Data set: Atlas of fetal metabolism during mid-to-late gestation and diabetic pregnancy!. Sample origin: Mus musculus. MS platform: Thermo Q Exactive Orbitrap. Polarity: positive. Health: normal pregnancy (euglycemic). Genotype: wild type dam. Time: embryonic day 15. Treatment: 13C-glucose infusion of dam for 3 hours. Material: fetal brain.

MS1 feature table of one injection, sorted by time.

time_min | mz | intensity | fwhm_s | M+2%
8.99 | 308.0296 | 2.6e4 | 59 | -
8.99 | 284.1331 | 2.5e4 | 31 | -
8.99 | 212.0320 | 2.3e4 | 12 | -
8.99 | 706.5112 | 2.2e4 | 19 | -
8.99 | 457.9246 | 2.1e4 | 25 | -
8.99 | 240.0027 | 2.0e4 | 12 | -
8.99 | 337.1149 | 1.9e4 | 25 | -
8.99 | 481.8830 | 1.7e4 | 15 | -
8.99 | 359.9611 | 1.6e4 | 22 | -
8.99 | 247.0932 | 1.4e4 | 28 | -
9.04 | 212.0841 | 1.9e5 | 130 | -
9.04 | 402.0551 | 1.3e5 | 25 | -
9.04 | 588.0852 | 8.6e4 | 16 | -
9.04 | 212.1083 | 5.2e4 | 130 | -
9.04 | 181.0704 | 5.1e4 | 19 | -
9.04 | 617.8223 | 4.7e4 | 31 | -
9.04 | 212.1113 | 4.4e4 | 101 | -
9.04 | 203.0197 | 4.4e4 | 25 | -
9.04 | 203.1281 | 4.2e4 | 22 | -
9.04 | 706.0817 | 4.0e4 | 22 | -
9.04 | 112.0506 | 3.9e4 | 22 | -
9.04 | 109.0286 | 3.5e4 | 15 | -
9.04 | 207.0051 | 3.4e4 | 19 | -
9.04 | 198.1701 | 3.0e4 | 15 | -
9.04 | 198.0874 | 3.0e4 | 19 | -
9.04 | 140.0105 | 2.9e4 | 15 | -
9.04 | 308.2339 | 2.4e4 | 63 | -
9.04 | 193.1333 | 2.4e4 | 134 | -
9.04 | 196.9609 | 2.1e4 | 12 | -
9.04 | 686.0614 | 2.0e4 | 12 | -
9.04 | 311.0895 | 1.9e4 | 79 | -
9.04 | 443.9417 | 1.9e4 | 12 | -
9.04 | 273.9536 | 1.9e4 | 25 | -
9.04 | 307.9431 | 1.8e4 | 38 | -
9.04 | 179.0482 | 1.7e4 | 79 | -
9.04 | 104.0989 | 1.7e4 | 63 | -
9.04 | 283.2818 | 1.3e4 | 88 | -
9.09 | 618.0727 | 8.5e4 | 41 | -
9.09 | 98.9845 | 7.9e4 | 15 | -
9.09 | 618.1981 | 6.5e4 | 31 | -
9.09 | 336.8933 | 4.8e4 | 22 | -
9.09 | 545.0435 | 4.4e4 | 19 | -
9.09 | 706.2250 | 4.1e4 | 19 | -
9.09 | 257.1489 | 4.1e4 | 133 | -
9.09 | 562.1534 | 3.9e4 | 19 | -
9.09 | 152.0704 | 3.8e4 | 22 | -
9.09 | 304.0590 | 3.4e4 | 19 | -
9.09 | 414.8831 | 3.3e4 | 25 | -
9.09 | 160.0966 | 3.3e4 | 353 | -
9.09 | 469.0485 | 3.3e4 | 22 | -
9.09 | 279.6855 | 3.1e4 | 28 | -
9.09 | 285.1203 | 3.1e4 | 25 | -
9.09 | 705.9390 | 3.0e4 | 44 | -
9.09 | 308.1086 | 2.9e4 | 54 | -
9.09 | 416.8594 | 2.8e4 | 19 | -
9.09 | 433.8858 | 2.8e4 | 19 | -
9.09 | 116.0108 | 2.6e4 | 15 | -
9.09 | 706.3672 | 2.5e4 | 22 | -
9.09 | 311.0994 | 2.4e4 | 31 | -
9.09 | 618.4485 | 2.3e4 | 35 | -
9.09 | 247.0474 | 2.0e4 | 47 | -
9.09 | 438.8409 | 1.8e4 | 15 | -
9.09 | 617.6963 | 1.8e4 | 47 | -
9.09 | 400.8993 | 1.8e4 | 12 | -
9.09 | 84.0439 | 1.8e4 | 15 | -
9.09 | 329.1559 | 1.5e4 | 22 | -
9.09 | 246.0362 | 1.3e4 | 19 | -
9.09 | 136.0513 | 1.2e4 | 22 | -
9.09 | 150.0581 | 1.1e4 | 31 | -
9.15 | 283.0183 | 1.9e5 | 22 | -
9.15 | 194.1173 | 1.1e5 | 474 | -
9.15 | 212.0530 | 5.4e4 | 127 | -
9.15 | 256.9271 | 5.4e4 | 25 | -
9.15 | 212.1354 | 5.4e4 | 25 | -
9.15 | 228.1227 | 5.1e4 | 89 | -
9.15 | 202.9747 | 5.0e4 | 19 | -
9.15 | 203.0423 | 4.1e4 | 13 | -
9.15 | 353.9197 | 3.9e4 | 25 | -
9.15 | 212.1147 | 3.8e4 | 44 | -
9.15 | 358.8750 | 3.7e4 | 25 | -
9.15 | 109.0763 | 3.5e4 | 28 | -
9.15 | 142.0861 | 3.3e4 | 164 | -
9.15 | 276.0738 | 3.2e4 | 22 | -
9.15 | 333.0856 | 3.2e4 | 60 | -
9.15 | 132.1018 | 3.2e4 | 133 | -
9.15 | 203.0829 | 3.2e4 | 22 | -
9.15 | 198.0664 | 2.9e4 | 19 | -
9.15 | 386.1453 | 2.9e4 | 12 | -
9.15 | 196.0802 | 2.8e4 | 117 | -
9.15 | 309.0148 | 2.7e4 | 22 | -
9.15 | 307.9474 | 2.6e4 | 40 | -
9.15 | 244.1175 | 2.6e4 | 50 | -
9.15 | 168.0687 | 2.4e4 | 157 | -
9.15 | 298.9924 | 2.2e4 | 16 | -
9.15 | 287.0326 | 2.2e4 | 16 | -
9.15 | 220.0575 | 1.9e4 | 22 | -
9.15 | 302.0703 | 1.9e4 | 25 | -
9.15 | 285.0925 | 1.8e4 | 25 | -
9.15 | 398.9930 | 1.8e4 | 25 | -
9.15 | 198.1237 | 1.8e4 | 60 | -
9.15 | 249.0460 | 1.7e4 | 15 | -
9.15 | 166.0861 | 1.6e4 | 105 | -
9.15 | 76.0398 | 1.5e4 | 28 | -
9.15 | 210.0608 | 1.4e4 | 41 | -
9.15 | 284.0827 | 1.4e4 | 19 | -
9.15 | 171.0528 | 1.4e4 | 19 | -
9.15 | 260.0438 | 1.4e4 | 16 | -
9.15 | 224.1279 | 1.3e4 | 174 | -
9.15 | 76.0214 | 1.3e4 | 22 | -
9.15 | 226.1071 | 1.2e4 | 53 | -
9.20 | 126.1026 | 1.9e5 | 31 | -
9.20 | 212.1757 | 1.9e5 | 57 | -
9.20 | 212.1306 | 1.9e5 | 25 | -
9.20 | 212.0634 | 1.6e5 | 22 | -
9.20 | 273.0363 | 1.6e5 | 22 | 21
9.20 | 308.0748 | 7.7e4 | 22 | -
9.20 | 313.0286 | 7.5e4 | 16 | -
9.20 | 219.0050 | 6.8e4 | 19 | -
9.20 | 282.0999 | 6.0e4 | 31 | -
9.20 | 204.0611 | 5.5e4 | 19 | -
9.20 | 291.0468 | 5.3e4 | 19 | -
9.20 | 237.0154 | 4.9e4 | 16 | -
9.20 | 278.9092 | 3.8e4 | 25 | -
9.20 | 484.1154 | 3.2e4 | 19 | -
9.20 | 122.0812 | 3.2e4 | 272 | -
9.20 | 432.0652 | 3.1e4 | 16 | -
9.20 | 267.0563 | 3.0e4 | 19 | -
9.20 | 290.0632 | 2.9e4 | 16 | -
9.20 | 329.0039 | 2.6e4 | 92 | -
9.20 | 250.0376 | 2.4e4 | 41 | -
9.20 | 198.1121 | 2.1e4 | 82 | -
9.20 | 332.0528 | 2.0e4 | 34 | -
9.20 | 193.9879 | 2.0e4 | 38 | -
9.20 | 512.9473 | 1.8e4 | 22 | -
9.20 | 247.1030 | 1.7e4 | 16 | -
9.20 | 106.0776 | 1.6e4 | 15 | -
9.20 | 496.9696 | 1.5e4 | 19 | -
9.20 | 394.1882 | 1.5e4 | 104 | -
9.20 | 281.0729 | 1.5e4 | 19 | -
9.20 | 221.0114 | 1.4e4 | 13 | -
9.20 | 171.1718 | 1.1e4 | 31 | -
9.25 | 176.9612 | 5.3e4 | 38 | -
9.25 | 303.0466 | 4.5e4 | 22 | -
9.25 | 240.9246 | 3.4e4 | 28 | -
9.25 | 171.0051 | 3.0e4 | 19 | -
9.25 | 347.1663 | 2.8e4 | 19 | -
9.25 | 321.0574 | 2.7e4 | 25 | -
9.25 | 276.0464 | 2.3e4 | 22 | -
9.25 | 618.5740 | 1.4e4 | 25 | -
9.25 | 206.1021 | 9.8e3 | 177 | -
9.30 | 231.0107 | 1.4e5 | 19 | -
9.30 | 346.1238 | 2.4e4 | 22 | -
9.30 | 198.9430 | 2.3e4 | 22 | -
9.30 | 338.9010 | 1.6e4 | 22 | -
9.30 | 89.0714 | 1.5e4 | 152 | -
9.30 | 332.1848 | 1.5e4 | 95 | -
9.35 | 226.0553 | 1.1e5 | 35 | -
9.35 | 292.1325 | 1.1e5 | 19 | -
9.35 | 333.0589 | 8.7e4 | 19 | -
9.35 | 589.0432 | 7.3e4 | 16 | -
9.35 | 316.0321 | 5.5e4 | 19 | -
9.35 | 293.1359 | 4.9e4 | 19 | -
9.35 | 665.0375 | 3.8e4 | 25 | -
9.35 | 205.1181 | 3.5e4 | 19 | -
9.35 | 246.9846 | 3.2e4 | 22 | -
9.35 | 502.9851 | 3.0e4 | 25 | -
9.35 | 319.1603 | 2.8e4 | 16 | -
9.35 | 338.0141 | 2.7e4 | 13 | -
9.35 | 708.0796 | 2.4e4 | 13 | -
9.35 | 294.1397 | 1.8e4 | 13 | -
9.35 | 592.0530 | 1.8e4 | 16 | -
9.35 | 428.0785 | 1.7e4 | 16 | -
9.35 | 687.0189 | 1.7e4 | 22 | -
9.35 | 554.0769 | 1.5e4 | 13 | -
9.35 | 161.1282 | 1.3e4 | 16 | -
9.35 | 173.1168 | 1.2e4 | 47 | -
9.41 | 586.0941 | 1.7e5 | 19 | -
9.41 | 587.0976 | 1.6e5 | 19 | -
9.41 | 590.1078 | 1.1e5 | 19 | -
9.41 | 681.0680 | 2.6e4 | 48 | -
9.41 | 591.0490 | 2.3e4 | 13 | -
9.41 | 567.0607 | 2.3e4 | 13 | -
9.41 | 337.1709 | 1.8e4 | 22 | -
9.41 | 366.0957 | 1.6e4 | 13 | -
9.41 | 365.2059 | 1.6e4 | 393 | -
9.41 | 95.0607 | 1.0e4 | 32 | -
9.46 | 212.0743 | 5.1e4 | 54 | -
9.46 | 145.1334 | 1.6e4 | 19 | -
9.46 | 270.1805 | 1.3e4 | 41 | -
9.51 | 327.5958 | 1.9e5 | 19 | -
9.51 | 260.0525 | 9.6e4 | 22 | -
9.51 | 684.2546 | 3.8e4 | 25 | -
9.51 | 313.1747 | 3.7e4 | 339 | -
9.51 | 649.0206 | 2.4e4 | 32 | -
9.51 | 214.9706 | 2.2e4 | 57 | -
9.51 | 725.9237 | 2.2e4 | 28 | -
9.51 | 289.1137 | 1.9e4 | 50 | -
9.51 | 706.3679 | 1.3e4 | 16 | -
9.57 | 256.1649 | 1.2e5 | 593 | -
9.57 | 710.2199 | 1.1e5 | 51 | -
